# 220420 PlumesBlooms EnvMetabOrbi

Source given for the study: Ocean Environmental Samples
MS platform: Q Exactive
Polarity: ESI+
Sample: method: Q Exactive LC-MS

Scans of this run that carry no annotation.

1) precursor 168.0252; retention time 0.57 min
159.0252 999
105.0034 611
116.0194 392
86.9928 198
133.0458 150
98.0088 142
141.0144 104
151.0565 65
123.0140 61
145.0096 55

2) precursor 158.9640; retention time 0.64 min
117.9905 999
136.0011 542
99.9799 126
154.0117 90
141.0065 52
118.0349 33

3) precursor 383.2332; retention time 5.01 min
383.2335 999
366.1599 148
348.1505 125
286.1801 118
365.1601 88
347.1497 83
301.1439 82
319.1544 77
330.1410 74
287.1282 64

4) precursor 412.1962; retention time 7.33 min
377.1967 999
377.1583 890
376.2184 884
395.1695 806
359.1870 780
317.1386 633
363.1435 619
184.0733 514
345.1699 511
363.1814 505

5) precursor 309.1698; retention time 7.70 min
291.1643 999
231.1019 860
291.1228 824
259.0967 775
210.1491 679
95.0856 662
165.0912 659
217.0862 655
309.1721 631
231.1375 619
